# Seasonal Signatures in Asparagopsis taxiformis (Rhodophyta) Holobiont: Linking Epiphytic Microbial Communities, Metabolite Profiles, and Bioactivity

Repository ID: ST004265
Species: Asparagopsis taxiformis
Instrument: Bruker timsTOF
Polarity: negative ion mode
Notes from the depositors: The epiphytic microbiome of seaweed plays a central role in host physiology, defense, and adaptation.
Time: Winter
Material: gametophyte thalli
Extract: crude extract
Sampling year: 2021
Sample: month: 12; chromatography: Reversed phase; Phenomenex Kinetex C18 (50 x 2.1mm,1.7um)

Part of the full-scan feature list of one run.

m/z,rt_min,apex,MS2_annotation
316.7454,6.24,2.9e5,
322.7392,6.24,2.6e5,
250.7534,6.24,1.3e5,
252.7513,6.24,1.2e5,
566.5078,6.24,8.6e4,
240.8328,6.24,4.7e4,
248.7556,6.24,4.3e4,
254.7495,6.24,3.7e4,
1167.9915,6.24,3.1e4,
1165.9937,6.24,2.9e4,
1169.9893,6.24,2.7e4,
238.8348,6.24,2.5e4,
242.8307,6.24,2.3e4,
1163.9965,6.24,1.8e4,
1171.9873,6.24,1.6e4,
302.7486,6.24,8.3e3,
304.7466,6.24,8.0e3,
652.5053,6.24,5.6e3,
676.4079,6.24,5.3e3,
674.4094,6.24,4.8e3,
618.4900,6.27,1.6e4,
620.4882,6.27,1.5e4,
235.1212,6.27,1.4e4,
221.1546,6.27,1.2e4,
616.4920,6.27,9.6e3,
622.4860,6.27,7.8e3,
612.4947,6.27,6.0e3,
614.4923,6.27,5.7e3,
292.1915,6.27,5.3e3,
654.4905,6.27,4.9e3,
352.2127,6.27,4.8e3,
374.7110,6.30,7.1e3,
522.5503,6.32,1.2e4,
456.6393,6.32,8.5e3,
520.5522,6.32,6.0e3,
454.6415,6.32,5.8e3,
458.6375,6.32,5.1e3,
223.0280,6.34,5.8e3,
188.9395,6.52,1.1e4,
527.2533,6.57,2.1e4,
126.9221,6.59,1.9e4,
140.9380,6.59,1.9e4,
124.9244,6.59,1.8e4,
138.9401,6.59,1.8e4,
386.6889,6.59,7.1e3,
432.6935,6.59,6.3e3,
444.7115,6.59,6.2e3,
384.6902,6.59,5.5e3,
448.7076,6.59,5.0e3,
446.7091,6.61,7.2e3,
445.1870,6.63,1.6e4,
544.9669,6.65,1.1e4,
238.7538,6.65,8.1e3,
240.7517,6.65,7.2e3,
297.1532,6.68,2.3e4,
265.1482,6.70,4.4e4,
553.2692,6.72,5.1e3,
214.8939,6.74,2.1e4,
212.8960,6.74,1.3e4,
216.8908,6.74,5.0e3,
269.2124,6.78,1.7e4,
291.1998,6.78,6.7e3,
269.1332,6.84,2.1e4,
260.8825,6.86,1.8e4,
262.8796,6.86,5.8e3,
116.9285,6.89,3.1e4,
247.1706,6.89,7.2e3,
594.9645,6.89,5.2e3,
117.9287,6.89,4.7e3,
286.8387,6.91,1.2e4,
284.8411,6.91,6.9e3,
288.8368,6.91,6.5e3,
258.8436,6.91,5.6e3,
311.1689,6.93,8.4e4,
270.1408,6.93,4.3e4,
271.1401,6.93,5.9e3,
351.1617,6.93,5.5e3,
541.2873,6.93,4.6e3,
288.2265,6.95,6.9e3,
309.1744,6.99,3.0e4,
481.2575,6.99,2.7e4,LPG 16:1; C22H43O9P [M-H]-
750.9053,6.99,8.8e3,
715.1415,6.99,6.0e3,
287.2230,7.02,3.6e4,C16H31O4-
199.1706,7.02,2.5e4,
555.2846,7.04,2.7e5,
577.2670,7.04,2.2e4,
599.2484,7.04,1.1e4,
639.2410,7.04,5.0e3,
344.8280,7.04,4.7e3,
470.7247,7.09,6.0e3,
277.1487,7.11,6.2e4,
483.2728,7.11,5.3e4,LPG 16:0; C22H45O9P [M-H]-
278.1485,7.11,8.0e3,
505.2542,7.11,5.2e3,
353.2004,7.13,1.6e4,
325.1845,7.17,8.3e4,
397.2264,7.19,1.0e4,
284.1566,7.21,4.3e4,
362.2372,7.21,7.4e3,
285.1563,7.21,5.5e3,
293.1793,7.24,3.7e4,
421.2268,7.26,2.9e4,
249.1861,7.26,5.9e3,
441.2532,7.26,5.7e3,
653.3219,7.33,5.5e3,
243.1968,7.35,9.6e3,
653.3756,7.38,1.0e4,
713.3965,7.38,6.5e3,
225.1862,7.38,5.2e3,
734.9106,7.42,9.2e3,
608.0017,7.42,6.0e3,
706.9237,7.42,5.1e3,
339.2003,7.44,6.6e4,
606.9984,7.48,2.5e4,
276.7997,7.48,1.0e4,
608.9962,7.48,8.9e3,
642.9750,7.48,5.6e3,
213.1863,7.50,1.2e4,
337.2058,7.54,2.0e4,
489.3067,7.54,5.5e3,
569.6225,7.58,9.4e3,
719.3683,7.63,1.1e4,
297.2440,7.63,6.7e3,
473.2825,7.67,1.3e4,
381.2321,7.67,1.2e4,
251.2020,7.69,2.5e4,
896.7830,7.74,9.3e3,
290.7757,7.74,6.4e3,
768.8714,7.76,2.9e4,
288.7787,7.76,1.8e4,
425.2583,7.76,7.0e3,
515.0623,7.76,5.1e3,
321.2108,7.78,5.3e3,
609.0138,7.80,8.3e3,
239.2019,7.85,1.1e4,
233.1547,7.87,8.2e3,
255.2331,7.89,7.0e4,
301.2172,7.97,3.0e4,
227.2016,7.99,9.8e5,C14H27O2-
491.3223,8.01,2.9e4,
551.3434,8.01,2.6e4,
527.2990,8.01,6.7e3,
513.3040,8.01,5.5e3,
253.2175,8.03,1.0e4,
277.2173,8.09,2.8e4,
871.4864,8.18,7.1e3,
403.2886,8.20,7.8e3,
449.2216,8.22,5.2e3,
253.2173,8.26,6.8e5,
666.0589,8.26,9.1e3,
205.1597,8.28,1.8e5,
281.2487,8.30,2.0e4,
291.1969,8.37,5.3e3,
271.2280,8.39,1.7e4,
303.2330,8.43,4.9e4,
465.3135,8.45,6.3e4,
241.2173,8.47,2.3e5,
415.0905,8.49,9.6e3,
437.0720,8.49,6.7e3,
451.0671,8.49,5.1e3,
279.2329,8.54,1.2e5,
353.3060,8.54,3.7e4,
624.9635,8.54,8.6e3,
660.9406,8.54,8.1e3,
331.0563,8.56,1.7e4,
463.2879,8.56,1.3e4,
477.3042,8.59,1.5e4,
860.8057,8.63,5.7e3,
732.8941,8.63,5.2e3,
329.2488,8.65,5.4e3,
786.8369,8.65,5.1e3,
484.3054,8.72,3.8e4,
477.3041,8.74,5.8e4,
267.2330,8.74,3.3e4,
465.3061,8.77,6.1e4,
351.2906,8.77,2.0e4,
412.3431,8.77,1.2e4,
855.4921,8.77,1.0e4,
352.3220,8.77,1.0e4,
355.0563,8.80,1.2e4,
305.2486,8.83,4.0e4,
428.3379,8.83,5.4e3,
534.3021,8.86,2.1e4,
467.3185,8.86,4.7e3,
403.2879,8.88,5.3e3,
479.3193,8.91,3.1e4,
255.2330,8.94,5.5e6,
585.5279,8.94,7.4e4,
329.2881,8.94,5.9e4,
561.4374,8.94,1.3e4,
729.6239,8.94,1.0e4,
323.2202,8.94,7.5e3,
663.5049,8.94,7.3e3,
337.2360,8.94,5.5e3,
491.3196,8.97,4.0e4,
743.4578,8.97,1.1e4,
785.4507,9.00,1.5e5,
590.4453,9.00,1.1e4,
667.4088,9.00,8.8e3,
